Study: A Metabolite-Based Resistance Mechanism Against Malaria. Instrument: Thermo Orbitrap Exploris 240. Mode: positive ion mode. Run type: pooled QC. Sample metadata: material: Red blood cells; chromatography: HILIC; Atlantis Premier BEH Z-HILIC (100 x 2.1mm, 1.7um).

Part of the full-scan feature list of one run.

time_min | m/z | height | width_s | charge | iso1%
4.90 | 196.0939 | 2.0e5 | 17 | - | -
4.90 | 145.0493 | 1.1e5 | 8 | - | -
4.90 | 133.0986 | 9.7e4 | 8 | - | -
4.90 | 156.1129 | 7.5e4 | 10 | - | -
4.90 | 409.0662 | 6.9e4 | 15 | - | -
4.91 | 171.1028 | 4.3e5 | 18 | - | -
4.91 | 137.0707 | 2.7e5 | 15 | - | -
4.91 | 131.0490 | 1.2e5 | 18 | - | -
4.91 | 85.0277 | 1.0e5 | 8 | - | -
4.93 | 205.1197 | 3.9e5 | 14 | 1 | 8
4.93 | 64.0156 | 1.2e5 | 40 | - | -
4.93 | 336.1695 | 9.5e4 | 15 | - | -
4.93 | 166.0783 | 8.4e4 | 8 | - | -
4.93 | 540.4459 | 7.2e4 | 6 | - | -
4.93 | 268.0110 | 6.3e4 | 24 | - | -
4.95 | 76.0391 | 2.3e5 | 41 | - | -
4.95 | 85.0282 | 2.1e5 | 14 | - | -
4.95 | 210.0496 | 8.3e4 | 17 | - | -
4.95 | 173.1030 | 6.8e4 | 8 | - | -
4.95 | 226.0235 | 6.2e4 | 14 | - | -
4.96 | 204.1061 | 1.3e5 | 9 | - | -
4.96 | 204.1369 | 1.2e5 | 6 | - | -
4.96 | 204.0829 | 1.0e5 | 15 | - | -
4.96 | 100.1119 | 9.3e4 | 16 | - | -
4.96 | 407.2380 | 8.6e4 | 14 | - | -
4.99 | 79.0210 | 5.1e5 | 11 | - | -
4.99 | 243.1699 | 1.2e5 | 30 | - | -
4.99 | 353.1000 | 9.4e4 | 9 | - | -
4.99 | 206.0243 | 7.2e4 | 9 | - | -
5.01 | 240.1226 | 1.8e5 | 20 | - | -
5.02 | 205.1283 | 3.4e5 | 16 | - | -
5.02 | 204.1020 | 1.0e5 | 12 | - | -
5.02 | 85.0267 | 7.6e4 | 32 | - | -
5.04 | 162.1122 | 6.3e4 | 16 | - | -
5.05 | 85.0283 | 1.5e5 | 20 | - | -
5.05 | 204.1080 | 1.2e5 | 14 | - | -
5.05 | 204.1628 | 8.3e4 | 10 | - | -
5.05 | 299.1631 | 6.1e4 | 17 | - | -
5.07 | 794.5465 | 7.7e4 | 13 | - | -
5.07 | 204.0849 | 7.2e4 | 23 | - | -
5.07 | 132.1222 | 7.2e4 | 12 | - | -
5.08 | 754.2871 | 8.0e4 | 18 | 1 | 53
5.10 | 234.0266 | 1.2e5 | 17 | - | -
5.10 | 319.2223 | 6.2e4 | 19 | - | -
5.11 | 158.1173 | 3.7e5 | 20 | - | -
5.11 | 319.1158 | 1.5e5 | 11 | - | -
5.13 | 204.1315 | 3.1e5 | 21 | - | -
5.13 | 745.2748 | 7.0e4 | 11 | 1 | 60
5.13 | 383.1379 | 6.8e4 | 13 | - | -
5.13 | 341.0977 | 6.1e4 | 13 | - | -
5.15 | 138.1155 | 2.5e5 | 18 | - | -
5.15 | 269.0876 | 7.8e4 | 14 | - | -
5.15 | 321.1111 | 6.4e4 | 10 | - | -
5.16 | 461.3578 | 2.4e5 | 24 | - | -
5.16 | 173.1281 | 1.0e5 | 12 | - | -
5.16 | 212.1060 | 9.9e4 | 36 | - | -
5.16 | 619.1626 | 8.6e4 | 37 | 1 | 45
5.16 | 307.0435 | 8.0e4 | 12 | - | -
5.18 | 79.0211 | 4.7e5 | 9 | - | -
5.18 | 205.1197 | 2.9e5 | 8 | - | -
5.18 | 275.0532 | 1.3e5 | 18 | - | -
5.18 | 64.0156 | 1.1e5 | 9 | - | -
5.18 | 132.0808 | 6.2e4 | 14 | - | -
5.19 | 132.1083 | 1.2e5 | 14 | - | -
5.19 | 132.1102 | 7.2e4 | 6 | - | -
5.19 | 209.0915 | 6.5e4 | 15 | - | -
5.21 | 132.1055 | 2.9e5 | 11 | - | -
5.21 | 397.1533 | 6.7e4 | 38 | - | -
5.22 | 204.1291 | 5.9e5 | 16 | - | -
5.22 | 139.1224 | 1.0e5 | 17 | - | -
5.22 | 700.1368 | 7.3e4 | 39 | - | -
5.24 | 195.1224 | 3.8e5 | 29 | - | -
5.24 | 100.1119 | 1.1e5 | 6 | - | -
5.24 | 182.9848 | 6.9e4 | 100 | - | -
5.25 | 173.1362 | 1.1e5 | 31 | - | -
5.27 | 204.1327 | 1.6e5 | 8 | - | -
5.28 | 204.1178 | 4.4e5 | 9 | - | -
5.28 | 186.9807 | 1.3e5 | 195 | - | -
5.30 | 111.0914 | 3.1e5 | 8 | - | -
5.30 | 145.1049 | 1.9e5 | 4 | - | -
5.30 | 159.1489 | 1.1e5 | 13 | - | -
5.30 | 122.0709 | 9.0e4 | 4 | - | -
5.30 | 117.1020 | 6.2e4 | 11 | - | -
5.32 | 192.1227 | 5.3e5 | 52 | - | -
5.32 | 166.0860 | 4.1e5 | 19 | - | -
5.32 | 79.0210 | 3.8e5 | 10 | - | -
5.32 | 184.9852 | 3.0e5 | 126 | - | -
5.32 | 205.1196 | 2.9e5 | 4 | - | -
5.32 | 194.1172 | 1.8e5 | 5 | - | -
5.32 | 186.2213 | 1.2e5 | 36 | 1 | 14
5.33 | 374.3007 | 1.1e5 | 18 | 1 | 22
5.33 | 336.1695 | 7.1e4 | 16 | - | -
5.33 | 368.2191 | 6.2e4 | 54 | - | -
5.35 | 202.1436 | 1.4e5 | 25 | - | -
5.36 | 182.0574 | 1.4e5 | 5 | - | -
5.36 | 142.0861 | 1.0e5 | 16 | - | -
5.39 | 76.0391 | 2.1e5 | 4 | - | -
5.41 | 260.1059 | 1.0e5 | 15 | - | -
5.42 | 144.0972 | 2.8e5 | 5 | - | -
5.42 | 132.0979 | 2.0e5 | 8 | - | -
